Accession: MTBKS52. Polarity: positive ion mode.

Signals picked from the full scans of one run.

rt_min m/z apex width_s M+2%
14.96 101.073 3.7e1 7 -
14.96 466.261 3.7e1 6 -
14.96 574.529 2.9e1 7 -
14.96 522.503 2.4e1 6 -
14.96 291.611 1.7e1 12 -
14.96 579.571 1.3e1 5 -
14.97 620.608 3.4e1 8 -
14.97 562.531 3.1e1 20 -
14.97 632.605 2.7e1 5 -
14.97 494.467 2.5e1 8 -
14.97 496.484 2.2e1 14 -
14.97 413.273 1.6e1 6 -
14.98 144.987 3.5e1 11 -
14.98 590.568 2.4e1 11 -
14.98 466.441 2.1e1 6 -
14.98 146.978 1.9e1 3 -
14.98 540.202 2.5e1 4 -
14.98 660.639 1.6e1 9 -
14.98 167.990 1.4e1 3 -
14.99 142.992 4.0e1 12 -
14.99 520.489 2.5e1 11 -
14.99 555.564 1.7e1 8 -
15.00 377.316 4.2e1 3 -
15.00 608.611 3.4e1 13 -
15.00 453.784 3.2e1 6 -
15.00 485.288 3.1e1 3 -
15.00 636.640 2.9e1 5 -
15.00 510.500 2.8e1 7 -
15.00 532.487 1.6e1 5 -
15.00 541.545 1.5e1 4 -
15.00 247.876 1.4e1 3 -
15.01 336.327 5.7e1 3 -
15.01 632.618 2.1e1 3 -
15.01 546.504 2.0e1 5 -
15.01 482.472 1.8e1 7 -
15.01 103.957 1.5e1 6 -
15.01 584.614 1.4e1 4 -
15.01 101.964 1.3e1 5 -
15.02 618.601 2.6e1 9 -
15.02 588.542 2.3e1 8 -
15.02 580.201 2.3e1 12 -
15.02 395.362 2.1e1 4 -
15.02 576.548 2.1e1 3 -
15.02 256.916 1.8e1 15 -
15.02 271.096 1.5e1 4 -
15.02 551.542 1.5e1 7 -
15.02 399.398 1.5e1 4 -
15.02 572.494 1.4e1 4 -
15.03 548.518 3.5e1 12 -
15.03 223.993 3.3e1 7 -
15.03 538.529 2.9e1 5 -
15.03 568.581 2.6e1 7 -
15.03 526.533 2.2e1 15 -
15.03 639.139 2.1e1 4 -
15.03 399.389 1.6e1 4 -
15.03 485.283 3.6e1 4 -
15.03 379.283 2.5e1 3 -
15.03 647.424 2.4e1 5 -
15.03 709.107 1.8e1 7 -
15.03 644.612 1.5e1 2 -
15.03 140.959 1.4e1 4 -
15.04 338.175 3.4e1 5 -
15.04 504.455 1.6e1 4 -
15.05 245.885 4.4e1 6 -
15.05 156.991 2.2e1 6 -
15.05 658.616 1.6e1 4 -
15.06 522.496 3.1e1 6 -
15.06 113.966 1.9e1 19 -
15.06 660.650 1.7e1 4 -
15.06 185.989 1.5e1 6 -
15.06 581.215 1.5e1 5 -
15.06 492.452 1.5e1 7 -
15.06 633.615 1.4e1 3 -
15.07 467.272 5.4e1 21 -
15.07 543.199 4.8e1 14 -
15.07 604.583 3.1e1 9 -
15.07 286.902 2.3e1 5 -
15.07 610.611 2.2e1 6 -
15.07 676.671 2.0e1 7 -
15.07 468.444 1.9e1 4 -
15.07 301.144 1.7e1 3 -
15.07 591.564 1.3e1 3 -
15.08 536.513 3.9e1 7 -
15.08 559.390 2.8e1 3 -
15.08 617.583 1.5e1 4 -
15.09 603.409 3.6e1 5 -
15.09 592.582 3.3e1 4 -
15.09 304.974 2.5e1 13 -
15.09 482.463 2.0e1 8 -
15.09 523.509 1.6e1 4 -
15.09 145.958 5.2e1 15 -
15.09 165.992 5.0e1 16 -
15.09 284.911 5.0e1 32 -
15.09 580.575 3.7e1 6 -
15.09 449.262 3.5e1 4 -
15.09 590.557 3.0e1 9 -
15.09 524.523 2.9e1 4 -
15.09 496.473 2.8e1 6 -
15.09 598.451 2.2e1 7 -
15.09 609.603 2.1e1 5 -
15.09 241.892 1.9e1 5 -
15.09 582.217 1.7e1 6 -
15.09 927.240 1.6e1 7 -
15.09 525.509 1.5e1 4 -
15.09 537.529 1.5e1 4 -
15.10 453.779 4.7e1 7 -
15.10 223.988 3.3e1 15 -
15.10 117.961 2.7e1 39 -
15.10 520.483 2.6e1 10 -
15.10 635.630 2.2e1 6 -
15.10 687.133 1.6e1 6 -
15.11 142.989 4.6e1 3 -
15.11 604.575 3.3e1 6 -
15.11 538.523 3.0e1 3 -
15.11 616.583 1.9e1 7 -
15.11 583.588 1.5e1 6 -
15.11 668.617 1.4e1 4 -
15.12 542.206 3.4e1 10 -
15.12 630.590 2.2e1 6 -
15.12 512.520 2.2e1 7 -
15.12 311.252 1.8e1 5 -
15.12 102.127 1.4e1 6 -
15.13 115.966 6.8e1 33 -
15.13 485.289 4.4e1 9 -
15.13 541.545 2.0e1 5 -
15.13 629.182 1.7e1 3 -
15.13 258.899 1.7e1 3 -
15.13 577.557 1.6e1 5 -
15.14 543.202 5.6e1 7 -
15.14 291.268 5.5e1 4 -
15.14 314.276 5.2e1 17 -
15.14 302.978 5.0e1 33 -
15.14 144.984 4.7e1 9 -
15.14 485.281 3.8e1 4 -
15.14 568.575 3.3e1 14 -
15.14 496.482 2.6e1 3 -
15.14 991.539 2.3e1 6 -
15.14 530.256 1.5e1 5 -
15.14 313.907 1.4e1 4 -
15.14 515.351 5.0e1 6 -
15.14 552.544 4.0e1 8 -
15.14 138.983 3.5e1 9 -
15.14 554.428 3.3e1 6 -
15.14 592.573 3.2e1 5 -
15.14 602.561 2.3e1 10 -
15.14 498.493 2.1e1 5 -
15.14 544.197 2.0e1 6 -
15.14 273.167 1.7e1 6 -
15.14 521.494 1.7e1 6 -
15.14 614.548 1.6e1 9 -
15.14 111.914 1.4e1 5 -
15.15 606.595 3.6e1 16 -
15.15 465.261 3.3e1 6 -
15.15 494.803 2.2e1 10 -
15.15 103.960 1.8e1 14 -
15.15 555.561 1.8e1 6 -
15.15 597.610 1.6e1 5 -
15.15 468.450 1.5e1 3 -
15.16 182.968 5.4e1 7 -
15.16 256.912 2.6e1 9 -
15.16 580.213 2.6e1 11 -
15.16 635.618 2.0e1 5 -
15.16 124.968 1.6e1 4 -
15.16 589.547 1.4e1 5 -
15.16 102.507 1.3e1 9 -
15.17 142.990 5.1e1 23 -
15.17 100.962 3.1e1 3 -
15.17 167.989 2.3e1 16 -
15.17 628.577 2.1e1 5 -
15.17 270.275 1.8e1 5 -
15.18 223.989 4.5e1 12 -
15.18 580.582 3.6e1 3 -
15.18 534.501 3.4e1 16 -
15.18 498.501 2.9e1 18 -
15.18 114.013 2.8e1 4 -
15.18 567.572 2.2e1 9 -
15.18 484.492 1.8e1 2 -
15.18 687.146 1.6e1 5 -
15.19 546.505 2.0e1 6 -
15.19 470.471 1.8e1 4 -
15.19 286.900 1.7e1 4 -
15.19 188.974 1.6e1 6 -
15.19 691.676 1.4e1 4 -
15.19 113.518 1.3e1 10 -
15.20 594.591 3.6e1 13 -
15.20 652.672 2.1e1 6 -
15.20 508.478 3.2e1 14 -
15.20 648.635 2.8e1 6 -
15.20 110.018 2.8e1 27 -
15.20 660.639 2.5e1 8 -
15.20 146.982 2.0e1 6 -
15.20 700.667 1.6e1 7 -
15.20 525.527 1.4e1 4 -
15.20 538.424 1.4e1 6 -
15.21 550.536 4.2e1 9 -
15.21 548.517 3.9e1 5 -
15.21 576.556 3.7e1 4 -
15.21 520.491 2.5e1 7 -
15.21 650.661 2.5e1 18 -
15.22 510.505 4.4e1 5 -
